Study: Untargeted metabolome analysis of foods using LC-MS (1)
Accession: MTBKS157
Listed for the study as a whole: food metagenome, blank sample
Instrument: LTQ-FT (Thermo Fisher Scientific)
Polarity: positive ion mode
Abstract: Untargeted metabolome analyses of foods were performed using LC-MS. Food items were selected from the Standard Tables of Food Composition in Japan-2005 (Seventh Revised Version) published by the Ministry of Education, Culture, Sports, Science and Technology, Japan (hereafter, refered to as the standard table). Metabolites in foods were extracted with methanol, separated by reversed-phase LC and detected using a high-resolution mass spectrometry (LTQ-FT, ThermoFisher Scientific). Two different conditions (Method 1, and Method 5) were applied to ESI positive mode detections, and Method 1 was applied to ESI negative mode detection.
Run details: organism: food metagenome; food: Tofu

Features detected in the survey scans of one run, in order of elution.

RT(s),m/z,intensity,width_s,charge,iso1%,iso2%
2821,980.185,3.1e4,10,-,-,-
2823,1103.963,4.6e4,14,-,-,-
2823,975.523,3.5e4,13,-,-,-
2823,882.968,2.8e4,14,-,-,-
2823,1035.466,2.6e4,12,2,72,-
2825,1128.970,1.1e5,10,2,130,-
2825,904.176,7.5e4,10,-,-,-
2825,903.176,6.6e4,9,-,-,-
2825,1128.717,5.5e4,10,-,-,-
2825,1103.713,4.1e4,14,2,97,-
2825,982.910,3.7e4,10,2,99,-
2825,786.528,3.6e4,21,-,-,-
2825,883.368,3.2e4,10,-,-,-
2825,779.344,3.1e4,16,-,-,-
2825,1113.338,2.7e4,7,-,-,-
2825,808.356,2.5e4,21,-,-,-
2825,808.155,2.5e4,17,-,-,-
2825,883.171,2.3e4,10,-,-,-
2825,978.919,2.2e4,9,-,-,-
2827,964.819,9.8e4,17,-,-,-
2827,903.376,9.1e4,12,1,55,-
2827,1121.719,8.6e4,12,-,-,-
2827,765.339,7.9e4,7,-,-,-
2827,959.676,7.8e4,19,-,-,-
2827,789.191,7.7e4,12,-,-,-
2827,552.440,6.7e4,10,-,-,-
2827,967.412,6.6e4,19,-,-,-
2827,560.321,6.1e4,19,-,-,-
2827,424.957,5.4e4,12,-,-,-
2827,394.604,5.0e4,12,-,-,-
2827,776.370,4.8e4,16,3,121,-
2827,675.746,4.7e4,19,-,-,-
2827,846.064,4.5e4,17,1,78,-
2827,893.995,4.5e4,10,-,-,-
2827,893.797,4.4e4,10,-,-,-
2827,808.555,4.2e4,9,-,-,-
2827,460.370,4.0e4,16,-,-,-
2827,1035.715,4.0e4,7,-,-,-
2827,502.221,3.9e4,14,-,-,-
2827,1095.210,3.7e4,12,2,70,-
2827,1116.245,3.7e4,9,2,193,-
2827,690.531,3.6e4,14,-,-,-
2827,920.716,3.6e4,9,-,-,-
2827,613.810,3.6e4,17,-,-,-
2827,552.430,3.5e4,12,-,-,-
2827,424.951,3.3e4,12,-,-,-
2827,970.453,3.3e4,12,-,-,-
2827,520.711,3.3e4,19,-,-,-
2827,539.580,3.1e4,12,-,-,-
2827,359.728,3.0e4,10,-,-,-
2827,1095.458,3.0e4,16,-,-,-
2827,504.124,2.8e4,23,-,-,-
2827,828.576,2.8e4,10,-,-,-
2827,394.598,2.7e4,12,-,-,-
2827,450.503,2.4e4,16,-,-,-
2827,269.801,2.4e4,17,-,-,-
2827,613.689,2.4e4,14,-,-,-
2827,368.298,2.4e4,10,-,-,-
2827,1115.213,2.3e4,10,-,-,-
2827,616.843,2.1e4,16,-,-,-
2828,562.949,9.6e4,16,-,-,-
2828,614.736,9.4e4,17,-,-,-
2828,962.241,9.0e4,19,-,-,-
2828,612.644,8.3e4,16,-,-,-
2828,750.200,8.0e4,17,-,-,-
2828,561.194,7.7e4,16,-,-,-
2828,690.562,7.5e4,12,-,-,-
2828,517.716,7.5e4,16,-,-,-
2828,747.087,7.0e4,17,-,-,-
2828,673.219,6.9e4,16,-,-,-
2828,563.831,6.9e4,16,-,-,-
2828,748.640,6.8e4,14,-,-,-
2828,983.162,6.2e4,14,-,-,-
2828,677.017,6.1e4,16,-,-,-
2828,674.480,5.5e4,14,-,-,-
2828,970.220,5.4e4,14,-,-,-
2828,1122.220,5.1e4,9,-,-,-
2828,1103.461,5.0e4,14,-,-,-
2828,897.773,4.9e4,16,-,-,-
2828,893.594,4.9e4,9,-,-,-
2828,562.070,4.8e4,16,-,-,-
2828,483.069,4.8e4,16,-,-,-
2828,615.788,4.6e4,16,-,-,-
2828,480.491,4.5e4,16,-,-,-
2828,1121.469,4.2e4,17,2,193,-
2828,841.123,4.1e4,17,-,-,-
2828,560.757,4.0e4,17,-,-,-
2828,1348.910,3.9e4,19,-,-,-
2828,610.566,3.9e4,16,-,-,-
2828,1353.986,3.9e4,14,-,-,-
2828,482.099,3.8e4,16,-,-,-
2828,609.258,3.8e4,12,-,-,-
2828,839.163,3.7e4,16,-,-,-
2828,786.729,3.6e4,15,-,-,-
2828,539.593,3.6e4,14,-,-,-
2828,502.236,3.5e4,10,-,-,-
2828,520.460,3.5e4,14,2,58,-
2828,1343.877,3.5e4,17,-,-,-
2828,520.335,3.4e4,16,-,-,-
2828,1272.899,3.2e4,12,3,153,-
